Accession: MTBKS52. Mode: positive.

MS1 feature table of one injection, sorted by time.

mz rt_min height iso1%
244.884 15.27 1.5e1 -
634.616 15.28 5.5e1 -
544.484 15.28 3.3e1 -
508.275 15.28 3.0e1 -
663.641 15.28 2.9e1 -
575.530 15.28 2.7e1 -
569.573 15.28 2.1e1 -
697.653 15.28 1.5e1 -
538.524 15.29 7.3e1 -
520.482 15.29 6.4e1 -
480.443 15.29 3.3e1 -
573.507 15.29 1.9e1 -
486.502 15.29 1.7e1 -
223.987 15.30 6.0e1 -
100.011 15.30 5.7e1 -
512.519 15.30 5.3e1 -
518.464 15.30 4.1e1 -
658.611 15.30 3.9e1 -
644.600 15.30 3.7e1 -
541.539 15.30 2.8e1 -
513.504 15.30 2.1e1 -
680.689 15.30 1.9e1 -
481.454 15.30 1.9e1 -
137.961 15.30 1.8e1 -
167.985 15.30 1.3e1 -
524.514 15.31 7.4e1 -
144.984 15.31 6.4e1 -
508.484 15.31 5.8e1 -
145.955 15.31 5.0e1 -
593.574 15.31 3.5e1 -
619.601 15.31 2.9e1 -
468.449 15.31 2.8e1 40
527.543 15.31 2.8e1 -
665.672 15.31 2.4e1 -
114.016 15.31 2.2e1 -
158.963 15.31 2.1e1 -
580.572 15.31 7.3e1 -
604.568 15.31 5.7e1 -
498.498 15.31 4.1e1 -
565.550 15.31 3.9e1 -
539.527 15.31 3.5e1 -
688.669 15.31 2.9e1 -
605.563 15.31 2.6e1 -
613.542 15.31 1.5e1 -
494.807 15.31 1.3e1 -
510.493 15.32 7.5e1 -
586.526 15.32 4.9e1 -
561.129 15.32 4.3e1 -
537.511 15.32 3.7e1 -
553.540 15.32 3.4e1 -
521.485 15.32 3.4e1 -
698.643 15.32 2.5e1 -
100.955 15.32 2.2e1 -
617.573 15.32 2.2e1 -
534.494 15.33 7.0e1 -
182.962 15.33 6.7e1 -
602.563 15.33 4.7e1 -
142.991 15.33 3.8e1 -
593.264 15.33 2.4e1 -
686.646 15.33 2.4e1 -
730.704 15.33 2.0e1 -
671.633 15.33 1.8e1 -
156.994 15.33 1.1e1 -
534.501 15.34 6.5e1 -
496.479 15.34 5.4e1 -
482.460 15.34 4.9e1 -
494.467 15.34 4.9e1 -
549.509 15.34 3.7e1 -
554.428 15.34 2.0e1 -
485.484 15.34 1.6e1 -
541.202 15.34 1.4e1 -
102.089 15.34 1.2e1 -
241.889 15.34 1.1e1 -
648.642 15.35 5.8e1 -
560.509 15.35 5.8e1 -
600.541 15.35 4.5e1 -
313.266 15.35 3.8e1 -
492.457 15.35 3.0e1 -
547.511 15.35 2.6e1 -
584.513 15.35 2.4e1 -
733.733 15.35 1.3e1 -
610.618 15.36 5.8e1 -
638.653 15.36 4.4e1 -
525.520 15.36 3.6e1 -
509.498 15.36 3.4e1 -
661.637 15.36 3.4e1 -
427.302 15.37 6.9e1 -
508.482 15.37 5.9e1 -
186.978 15.37 4.3e1 -
593.582 15.37 4.1e1 -
223.988 15.37 3.4e1 -
518.469 15.37 3.1e1 -
529.253 15.37 2.4e1 -
456.446 15.37 2.2e1 -
654.576 15.37 1.6e1 -
545.476 15.37 1.5e1 -
540.546 15.38 7.1e1 -
608.605 15.38 6.5e1 -
588.546 15.38 5.9e1 -
659.621 15.38 2.1e1 -
100.959 15.38 2.0e1 -
519.480 15.38 1.6e1 -
726.694 15.38 1.6e1 -
512.512 15.39 5.6e1 -
616.572 15.39 4.8e1 -
633.606 15.39 3.7e1 -
480.453 15.39 3.5e1 -
666.671 15.39 3.0e1 60
670.621 15.39 2.7e1 -
514.532 15.39 2.5e1 -
689.674 15.39 2.2e1 -
704.690 15.39 2.1e1 -
167.986 15.39 1.5e1 -
630.597 15.40 5.5e1 -
563.523 15.40 4.5e1 -
639.649 15.40 2.7e1 -
646.620 15.41 6.2e1 47
648.631 15.41 5.8e1 -
676.665 15.41 4.1e1 -
684.639 15.41 1.7e1 -
618.591 15.42 6.2e1 -
650.643 15.42 5.3e1 -
537.518 15.42 4.1e1 -
470.473 15.42 3.2e1 -
458.465 15.42 1.7e1 -
452.406 15.42 1.5e1 -
688.661 15.42 4.2e1 -
708.726 15.42 1.7e1 -
502.434 15.42 1.4e1 -
606.584 15.43 7.2e1 50
662.654 15.43 5.1e1 -
470.465 15.43 3.3e1 -
561.508 15.43 3.1e1 -
706.696 15.43 2.3e1 -
582.580 15.44 6.6e1 -
621.613 15.44 3.5e1 -
165.988 15.44 3.1e1 -
569.575 15.44 2.8e1 -
720.718 15.44 2.6e1 -
101.961 15.44 1.7e1 -
713.672 15.44 1.6e1 -
709.748 15.44 1.4e1 -
742.726 15.44 1.4e1 -
102.504 15.44 1.2e1 -
634.610 15.45 6.4e1 -
186.981 15.45 4.2e1 -
635.621 15.45 3.6e1 -
558.497 15.45 3.4e1 -
704.699 15.45 3.2e1 -
492.448 15.45 2.9e1 -
301.146 15.45 1.1e1 -
526.530 15.46 6.7e1 -
115.966 15.46 4.1e1 -
306.899 15.46 1.8e1 -
622.611 15.47 6.7e1 -
510.499 15.47 6.6e1 40
620.609 15.47 6.4e1 -
482.467 15.47 4.9e1 -
579.558 15.47 4.4e1 -
549.515 15.47 4.4e1 -
612.542 15.47 3.6e1 -
138.972 15.47 2.8e1 -
615.552 15.47 2.7e1 -
533.488 15.47 2.7e1 -
693.702 15.47 2.0e1 -
712.669 15.47 1.9e1 -
449.364 15.47 1.1e1 -
534.498 15.47 7.2e1 -
609.609 15.47 4.9e1 -
563.527 15.47 4.4e1 -
523.506 15.47 3.6e1 -
541.545 15.47 3.5e1 -
631.600 15.47 3.1e1 -
101.008 15.47 2.0e1 -
338.333 15.47 1.7e1 -
728.691 15.47 1.6e1 -
596.602 15.48 5.9e1 -
494.468 15.48 5.1e1 -
383.277 15.48 4.9e1 -
561.520 15.48 4.2e1 -
643.592 15.48 2.2e1 -
545.483 15.48 1.4e1 -
554.557 15.49 6.8e1 -
145.954 15.49 4.3e1 -
369.294 15.49 3.0e1 -
716.689 15.49 2.6e1 -
521.480 15.49 2.5e1 -
244.885 15.49 1.3e1 -
526.522 15.50 5.8e1 -
652.664 15.50 4.8e1 -
659.618 15.50 4.1e1 -
484.476 15.50 3.8e1 -
575.535 15.50 3.3e1 -
284.908 15.50 1.5e1 -
546.495 15.51 5.6e1 -
518.464 15.51 3.5e1 -
243.882 15.51 3.4e1 -
670.621 15.51 2.8e1 -
544.488 15.51 2.6e1 -
669.624 15.51 2.1e1 -
